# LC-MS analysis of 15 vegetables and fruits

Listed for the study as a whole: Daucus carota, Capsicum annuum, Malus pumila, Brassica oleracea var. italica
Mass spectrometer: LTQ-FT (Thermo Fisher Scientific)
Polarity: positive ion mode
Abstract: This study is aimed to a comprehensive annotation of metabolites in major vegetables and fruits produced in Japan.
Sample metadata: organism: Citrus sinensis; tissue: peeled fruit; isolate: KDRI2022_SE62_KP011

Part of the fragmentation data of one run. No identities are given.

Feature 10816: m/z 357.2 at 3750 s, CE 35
m/z (Th) | 339.2 | 321.2 | 315.7 | 245.1 | 209.1 | 268.9 | 224.9 | 283.0 | 303.2 | 311.1
rel. int. | 100 | 16 | 7 | 7 | 5 | 4 | 4 | 3 | 2 | 2

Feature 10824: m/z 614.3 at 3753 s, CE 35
m/z (Th) | 596.0 | 524.2 | 597.1 | 565.0 | 604.5 | 568.3 | 593.7 | 592.7 | 307.2 | 514.4 | 415.3 | 553.7 | 461.2 | 570.4 | 277.6 | 250.4 | 556.4 | 480.1 | 506.1 | 340.7 | 523.5 | 589.0 | 200.8 | 369.8 | 317.2 | 493.0 | 225.2 | 527.5 | 308.1 | 554.5 | 349.4 | 305.2 | 578.2 | 253.2 | 399.2 | 327.1
rel. int. | 100 | 31 | 30 | 26 | 22 | 17 | 17 | 12 | 11 | 11 | 11 | 10 | 10 | 10 | 9 | 9 | 9 | 8 | 8 | 8 | 7 | 6 | 6 | 6 | 6 | 6 | 5 | 5 | 5 | 5 | 5 | 4 | 4 | 4 | 4 | 4

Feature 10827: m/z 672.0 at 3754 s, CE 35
m/z (Th) | 653.0 | 653.9 | 643.5 | 627.5 | 425.3 | 619.0 | 524.6 | 429.3 | 626.3 | 441.1 | 561.5 | 483.0 | 647.0 | 509.3 | 222.9 | 635.4 | 228.3 | 398.3 | 593.0 | 327.3 | 413.3 | 369.3 | 613.2 | 600.4 | 329.5 | 427.3 | 455.4 | 281.2 | 566.9 | 530.2 | 533.7 | 547.2 | 491.2 | 307.3 | 309.3 | 599.6
rel. int. | 100 | 80 | 61 | 56 | 50 | 48 | 44 | 44 | 40 | 37 | 36 | 36 | 31 | 29 | 28 | 27 | 27 | 26 | 25 | 24 | 24 | 22 | 22 | 20 | 20 | 19 | 18 | 18 | 17 | 17 | 17 | 17 | 16 | 16 | 15 | 15

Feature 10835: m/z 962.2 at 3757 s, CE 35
m/z (Th) | 943.4 | 926.8 | 931.6 | 944.4 | 601.4 | 817.7 | 803.1 | 832.3 | 560.3 | 833.5 | 900.2 | 654.2 | 913.4 | 847.3 | 548.3 | 310.2 | 638.1 | 934.4 | 719.3 | 726.8 | 865.2 | 698.3
rel. int. | 100 | 74 | 55 | 52 | 32 | 27 | 25 | 21 | 19 | 19 | 19 | 17 | 15 | 12 | 11 | 10 | 8 | 7 | 5 | 5 | 5 | 5

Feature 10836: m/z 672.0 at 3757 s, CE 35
m/z (Th) | 653.4 | 611.0 | 522.9 | 625.6 | 635.3 | 541.4 | 612.2 | 638.9 | 607.3 | 465.1 | 397.6 | 602.9 | 626.8 | 474.4 | 581.8 | 654.1 | 595.4 | 223.1 | 454.8 | 624.4 | 533.3 | 568.3 | 569.5 | 552.3 | 592.6 | 366.5 | 567.4 | 469.2 | 399.4 | 333.0 | 309.3 | 483.2 | 584.1 | 641.5 | 530.8 | 383.1
rel. int. | 100 | 83 | 76 | 60 | 51 | 45 | 39 | 36 | 35 | 34 | 30 | 30 | 28 | 28 | 22 | 22 | 22 | 20 | 18 | 18 | 18 | 18 | 17 | 16 | 16 | 16 | 16 | 15 | 15 | 14 | 14 | 14 | 14 | 14 | 14 | 13

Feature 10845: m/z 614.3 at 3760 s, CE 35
m/z (Th) | 596.6 | 523.9 | 572.8 | 597.4 | 539.8 | 442.2 | 566.4 | 577.5 | 484.7 | 295.3 | 517.6 | 595.5 | 560.5 | 535.8 | 493.5 | 426.3 | 371.3 | 547.2 | 526.3 | 452.4 | 415.3 | 224.0 | 500.5 | 370.1 | 310.4 | 576.0 | 578.5 | 482.4 | 474.9 | 568.4 | 465.5 | 434.2 | 284.9 | 254.1 | 374.9 | 488.2
rel. int. | 100 | 36 | 32 | 30 | 29 | 28 | 27 | 27 | 26 | 25 | 22 | 22 | 21 | 20 | 19 | 19 | 19 | 17 | 17 | 17 | 16 | 14 | 14 | 13 | 13 | 13 | 13 | 12 | 12 | 12 | 12 | 12 | 12 | 12 | 11 | 10

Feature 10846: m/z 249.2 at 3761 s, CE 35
m/z (Th) | 173.0 | 114.9 | 231.0 | 116.8 | 175.0 | 101.0 | 221.2 | 205.0 | 203.2 | 207.0 | 191.2 | 132.9 | 158.9 | 193.1 | 189.2 | 232.1 | 213.1
rel. int. | 100 | 32 | 28 | 12 | 10 | 6 | 6 | 4 | 3 | 3 | 3 | 3 | 2 | 2 | 2 | 2 | 2

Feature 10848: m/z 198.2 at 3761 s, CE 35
m/z (Th) | 82.8 | 96.9 | 120.9 | 180.1 | 80.9 | 106.9 | 93.0 | 94.9 | 78.9 | 69.0 | 110.9 | 100.0 | 114.0 | 128.0 | 163.2 | 152.0 | 85.9 | 181.2 | 170.1 | 66.8 | 156.1 | 154.0 | 124.2 | 138.0 | 125.0 | 71.9 | 198.2 | 139.0 | 69.8 | 135.0 | 110.1 | 108.0 | 168.1 | 70.9 | 81.8 | 84.9
rel. int. | 100 | 97 | 60 | 54 | 50 | 49 | 48 | 48 | 39 | 38 | 36 | 33 | 30 | 29 | 26 | 20 | 20 | 16 | 16 | 13 | 13 | 13 | 13 | 12 | 12 | 11 | 10 | 10 | 10 | 7 | 7 | 7 | 7 | 7 | 7 | 6

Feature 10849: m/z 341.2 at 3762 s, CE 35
m/z (Th) | 323.3 | 247.2 | 135.1 | 305.2 | 295.2 | 121.0 | 281.1 | 299.2 | 123.0
rel. int. | 100 | 6 | 5 | 4 | 4 | 4 | 3 | 2 | 2

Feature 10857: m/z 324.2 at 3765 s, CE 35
m/z (Th) | 268.2 | 212.1 | 306.3
rel. int. | 100 | 3 | 2

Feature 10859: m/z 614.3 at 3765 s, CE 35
m/z (Th) | 399.4 | 570.0 | 283.2 | 591.2 | 546.4 | 434.2 | 577.9 | 306.5 | 595.2 | 482.2 | 442.4 | 604.8 | 520.2 | 597.5 | 445.3 | 184.2 | 253.1 | 568.3 | 350.1 | 366.5 | 212.2 | 415.5 | 358.9 | 408.4 | 510.5 | 423.8 | 551.3 | 313.0 | 421.1 | 391.9 | 517.9 | 514.4 | 341.2 | 596.6 | 182.8 | 329.9
rel. int. | 100 | 62 | 53 | 51 | 51 | 49 | 48 | 44 | 32 | 29 | 28 | 27 | 27 | 25 | 24 | 20 | 17 | 17 | 17 | 17 | 17 | 16 | 16 | 16 | 16 | 15 | 15 | 15 | 14 | 13 | 13 | 13 | 11 | 11 | 10 | 8

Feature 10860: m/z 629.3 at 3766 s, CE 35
m/z (Th) | 474.3 | 293.1 | 448.1 | 420.1 | 611.3 | 329.2 | 265.0 | 417.1 | 355.3 | 602.5 | 555.2 | 612.2
rel. int. | 100 | 31 | 17 | 8 | 8 | 4 | 4 | 3 | 3 | 2 | 2 | 2

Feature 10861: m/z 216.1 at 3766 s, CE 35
m/z (Th) | 198.1 | 125.9
rel. int. | 100 | 36

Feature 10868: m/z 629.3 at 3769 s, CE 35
m/z (Th) | 474.2 | 293.1 | 448.2 | 420.2 | 265.0 | 611.3 | 329.2 | 301.1
rel. int. | 100 | 30 | 16 | 7 | 6 | 4 | 3 | 2

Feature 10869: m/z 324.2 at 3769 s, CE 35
m/z (Th) | 268.1 | 212.0
rel. int. | 100 | 3

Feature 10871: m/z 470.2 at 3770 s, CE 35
m/z (Th) | 451.4 | 452.2 | 429.2 | 204.3 | 186.1 | 453.1 | 396.0 | 426.0 | 381.4 | 310.4 | 455.8 | 254.2 | 282.1 | 159.1 | 434.1 | 410.1 | 364.4 | 215.0 | 408.4 | 226.2 | 391.4 | 167.8 | 368.0 | 446.9 | 433.4 | 240.2 | 269.1 | 307.1 | 211.1 | 210.3 | 380.4 | 337.3 | 296.3 | 209.2 | 405.9 | 222.0
rel. int. | 100 | 79 | 51 | 47 | 46 | 35 | 35 | 34 | 34 | 32 | 30 | 25 | 22 | 20 | 19 | 17 | 15 | 15 | 14 | 14 | 14 | 13 | 13 | 13 | 12 | 11 | 10 | 9 | 9 | 9 | 8 | 8 | 8 | 7 | 7 | 7

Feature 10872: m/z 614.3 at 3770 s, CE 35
m/z (Th) | 599.9 | 591.9 | 513.7 | 596.6 | 597.2 | 595.7 | 578.8 | 587.1 | 369.6 | 562.5 | 602.9 | 433.3 | 238.2 | 504.0 | 418.1 | 306.5 | 295.2 | 360.3 | 336.9 | 426.3 | 368.1 | 540.3 | 439.3 | 584.5 | 304.0 | 326.2 | 509.6 | 283.3 | 443.5 | 567.6 | 574.4 | 577.9 | 483.4 | 555.6 | 525.5 | 397.5
rel. int. | 100 | 69 | 65 | 54 | 49 | 49 | 47 | 40 | 36 | 35 | 35 | 33 | 28 | 27 | 27 | 27 | 27 | 27 | 26 | 25 | 23 | 21 | 20 | 20 | 19 | 18 | 17 | 17 | 17 | 16 | 16 | 15 | 15 | 15 | 14 | 14

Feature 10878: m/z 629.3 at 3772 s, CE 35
m/z (Th) | 474.2 | 293.0 | 448.1 | 420.1 | 611.4 | 265.2 | 329.2 | 355.2
rel. int. | 100 | 31 | 21 | 9 | 5 | 5 | 4 | 2

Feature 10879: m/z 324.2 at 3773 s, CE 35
m/z (Th) | 268.1 | 212.0 | 306.2
rel. int. | 100 | 3 | 2

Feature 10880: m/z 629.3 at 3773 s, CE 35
m/z (Th) | 475.2 | 474.2 | 293.1 | 294.2 | 449.2 | 448.2 | 612.2 | 421.1 | 266.2 | 265.1 | 420.2 | 329.2 | 585.3 | 589.9 | 452.4 | 484.3
rel. int. | 100 | 50 | 25 | 24 | 23 | 12 | 10 | 7 | 4 | 4 | 3 | 3 | 2 | 2 | 2 | 2

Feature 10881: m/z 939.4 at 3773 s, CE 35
m/z (Th) | 736.3 | 560.4 | 640.0 | 300.3 | 718.4 | 892.9 | 282.1 | 902.4 | 318.2 | 615.8 | 437.1
rel. int. | 100 | 21 | 14 | 8 | 5 | 4 | 4 | 3 | 3 | 3 | 3

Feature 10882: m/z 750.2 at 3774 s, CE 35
m/z (Th) | 731.5 | 732.7 | 721.3 | 659.7 | 391.9 | 223.3 | 575.4 | 609.5 | 688.1 | 712.0 | 354.3 | 729.6 | 593.7 | 578.4 | 553.4 | 715.5 | 632.3 | 426.4 | 675.5 | 263.0 | 337.2 | 400.2 | 603.8 | 395.4 | 523.6 | 692.7 | 714.6 | 704.5 | 464.2 | 548.4 | 458.7 | 353.4 | 443.2 | 689.9 | 321.4 | 516.9
rel. int. | 100 | 56 | 23 | 21 | 19 | 17 | 15 | 15 | 14 | 13 | 12 | 12 | 12 | 12 | 11 | 11 | 10 | 10 | 10 | 10 | 10 | 10 | 9 | 9 | 8 | 8 | 7 | 7 | 7 | 6 | 6 | 5 | 5 | 5 | 5 | 4

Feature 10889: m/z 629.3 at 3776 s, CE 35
m/z (Th) | 475.3 | 474.2 | 293.1 | 449.1 | 294.2 | 448.1 | 421.2 | 612.3 | 330.3 | 420.2 | 265.1 | 329.3 | 567.3 | 248.0
rel. int. | 100 | 38 | 25 | 17 | 13 | 11 | 8 | 7 | 4 | 3 | 3 | 3 | 2 | 2

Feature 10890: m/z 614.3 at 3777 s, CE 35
m/z (Th) | 596.3 | 578.0 | 571.4 | 506.9 | 305.4 | 556.1 | 438.0 | 510.5 | 605.7 | 269.2 | 549.6 | 540.2 | 524.3 | 482.1 | 177.9 | 597.1 | 547.7 | 482.7 | 509.2 | 354.1 | 237.1 | 350.1 | 266.0 | 572.8 | 438.9 | 223.3 | 256.1 | 368.3 | 398.3 | 441.4 | 382.5 | 568.1 | 333.4 | 485.2 | 323.1 | 239.0
rel. int. | 100 | 34 | 26 | 26 | 21 | 19 | 18 | 16 | 16 | 15 | 15 | 14 | 14 | 12 | 11 | 10 | 9 | 9 | 9 | 9 | 8 | 8 | 8 | 8 | 8 | 8 | 8 | 8 | 8 | 8 | 7 | 7 | 7 | 6 | 6 | 6

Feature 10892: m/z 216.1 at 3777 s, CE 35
m/z (Th) | 198.0 | 125.9
rel. int. | 100 | 31

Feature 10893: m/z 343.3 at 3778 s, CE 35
m/z (Th) | 325.2 | 307.2 | 247.3
rel. int. | 100 | 4 | 3

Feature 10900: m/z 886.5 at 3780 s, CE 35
m/z (Th) | 858.6 | 859.6 | 759.5 | 787.4 | 842.6
rel. int. | 100 | 40 | 5 | 5 | 2

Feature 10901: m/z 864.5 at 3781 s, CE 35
m/z (Th) | 620.3 | 694.4 | 765.4 | 836.4 | 581.4 | 450.3 | 521.4 | 510.4 | 751.5 | 846.6 | 592.5 | 722.5 | 266.1 | 767.5 | 599.5 | 337.2 | 680.3 | 553.4 | 819.4 | 793.4 | 422.4 | 602.6 | 482.5 | 737.7 | 717.5 | 609.5 | 838.3 | 666.5 | 733.3 | 701.9 | 538.6 | 598.0 | 523.2 | 500.5 | 749.6 | 528.4
rel. int. | 100 | 72 | 67 | 54 | 30 | 23 | 18 | 17 | 16 | 15 | 14 | 13 | 9 | 8 | 8 | 8 | 7 | 7 | 6 | 5 | 5 | 5 | 4 | 4 | 4 | 3 | 3 | 3 | 3 | 3 | 2 | 2 | 2 | 2 | 2 | 2

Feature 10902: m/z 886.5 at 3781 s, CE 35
m/z (Th) | 858.6 | 859.6 | 860.6 | 787.5 | 788.5 | 759.5 | 868.7 | 760.5 | 614.5 | 843.5 | 745.6 | 842.6
rel. int. | 100 | 88 | 17 | 6 | 5 | 4 | 3 | 3 | 2 | 2 | 2 | 2

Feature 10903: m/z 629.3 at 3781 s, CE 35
m/z (Th) | 475.2 | 474.3 | 293.1 | 449.1 | 294.2 | 448.1 | 421.3 | 420.1 | 612.4 | 500.6 | 265.1 | 489.2 | 584.9 | 384.1 | 584.1 | 189.4
rel. int. | 100 | 53 | 28 | 27 | 20 | 12 | 10 | 9 | 8 | 4 | 4 | 3 | 3 | 2 | 2 | 2

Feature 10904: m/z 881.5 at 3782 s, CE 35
m/z (Th) | 848.9 | 544.0 | 817.7 | 801.0 | 271.1 | 863.3 | 845.3 | 501.5 | 823.7 | 843.3 | 405.1 | 551.5 | 819.3 | 809.0 | 769.0 | 627.7 | 881.2 | 381.2 | 837.3 | 689.4 | 762.0 | 852.7 | 820.0 | 678.8 | 741.5 | 836.5 | 481.3
rel. int. | 100 | 63 | 58 | 44 | 42 | 33 | 30 | 29 | 26 | 26 | 26 | 24 | 23 | 22 | 22 | 21 | 20 | 20 | 16 | 15 | 14 | 14 | 13 | 13 | 12 | 11 | 11

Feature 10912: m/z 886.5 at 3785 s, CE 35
m/z (Th) | 858.6 | 859.6 | 787.5 | 759.5 | 788.6 | 842.6 | 614.4 | 868.6 | 843.6
rel. int. | 100 | 39 | 7 | 3 | 2 | 2 | 2 | 2 | 2

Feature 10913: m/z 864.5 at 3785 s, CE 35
m/z (Th) | 620.4 | 765.5 | 694.5 | 836.5 | 450.4 | 581.4 | 510.3 | 722.5 | 846.5 | 521.4 | 751.5 | 592.5 | 337.2 | 599.4 | 666.4 | 266.2 | 793.6 | 717.6 | 747.4 | 598.3 | 680.4 | 553.4 | 422.4 | 668.5 | 767.5 | 749.6 | 482.4 | 819.6 | 597.2 | 676.4 | 737.6
rel. int. | 100 | 66 | 58 | 54 | 25 | 21 | 20 | 16 | 16 | 15 | 11 | 11 | 9 | 8 | 5 | 5 | 5 | 4 | 4 | 4 | 4 | 3 | 3 | 3 | 3 | 3 | 2 | 2 | 2 | 2 | 2

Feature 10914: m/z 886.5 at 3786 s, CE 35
m/z (Th) | 858.6 | 859.6 | 860.6 | 787.5 | 788.5 | 759.6 | 843.6 | 842.6 | 815.6 | 614.5
rel. int. | 100 | 65 | 14 | 7 | 4 | 4 | 4 | 3 | 2 | 2

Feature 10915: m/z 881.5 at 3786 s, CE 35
m/z (Th) | 494.2 | 717.6 | 453.1 | 863.3 | 839.8 | 737.2 | 862.2 | 881.2 | 864.6 | 478.6 | 326.1 | 818.9 | 287.2 | 773.8 | 583.2
rel. int. | 100 | 98 | 94 | 92 | 88 | 63 | 57 | 57 | 51 | 45 | 43 | 36 | 31 | 31 | 31

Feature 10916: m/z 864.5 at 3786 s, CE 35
m/z (Th) | 620.4 | 765.4 | 694.4 | 836.5 | 621.4 | 766.5 | 837.4 | 695.5 | 450.3 | 581.3 | 521.3 | 510.2 | 751.3 | 722.4 | 846.6 | 599.4 | 337.2 | 847.6 | 593.4 | 723.5 | 592.4 | 451.3 | 582.2 | 767.6 | 511.3 | 768.4 | 522.4 | 819.6 | 266.0 | 598.4 | 666.4 | 752.5 | 500.3 | 793.4 | 680.5 | 354.4
rel. int. | 100 | 65 | 55 | 42 | 34 | 27 | 27 | 26 | 25 | 22 | 15 | 13 | 13 | 12 | 12 | 10 | 10 | 7 | 6 | 6 | 6 | 6 | 6 | 5 | 5 | 5 | 5 | 4 | 4 | 4 | 4 | 4 | 4 | 4 | 4 | 3

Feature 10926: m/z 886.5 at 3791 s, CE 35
m/z (Th) | 858.6 | 859.6 | 787.6 | 759.5 | 842.6 | 614.6 | 843.6
rel. int. | 100 | 40 | 6 | 3 | 3 | 2 | 2

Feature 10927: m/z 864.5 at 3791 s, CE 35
m/z (Th) | 620.4 | 765.4 | 694.4 | 836.4 | 450.4 | 581.4 | 510.4 | 521.4 | 846.4 | 751.4 | 722.5 | 337.2 | 592.5 | 599.5 | 767.4 | 266.1 | 819.5 | 482.5 | 422.3 | 793.4 | 668.5 | 354.4 | 666.5 | 553.3 | 680.4 | 500.4 | 623.4 | 597.4 | 737.4 | 486.3
rel. int. | 100 | 60 | 56 | 41 | 23 | 19 | 19 | 17 | 13 | 12 | 11 | 9 | 7 | 7 | 6 | 5 | 4 | 4 | 3 | 3 | 3 | 3 | 3 | 3 | 3 | 2 | 2 | 2 | 2 | 2

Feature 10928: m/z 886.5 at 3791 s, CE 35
m/z (Th) | 858.6 | 859.6 | 860.6 | 787.5 | 759.6 | 788.7 | 842.6 | 843.6
rel. int. | 100 | 54 | 12 | 7 | 3 | 3 | 3 | 3

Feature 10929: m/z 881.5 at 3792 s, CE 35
m/z (Th) | 881.9 | 737.0 | 437.3 | 865.0 | 863.9 | 475.3 | 701.2 | 704.9 | 807.6 | 313.1 | 627.3 | 329.2 | 863.1 | 735.5 | 754.9 | 799.6 | 523.3
rel. int. | 100 | 99 | 53 | 51 | 41 | 38 | 32 | 30 | 29 | 27 | 23 | 23 | 19 | 11 | 11 | 9 | 8
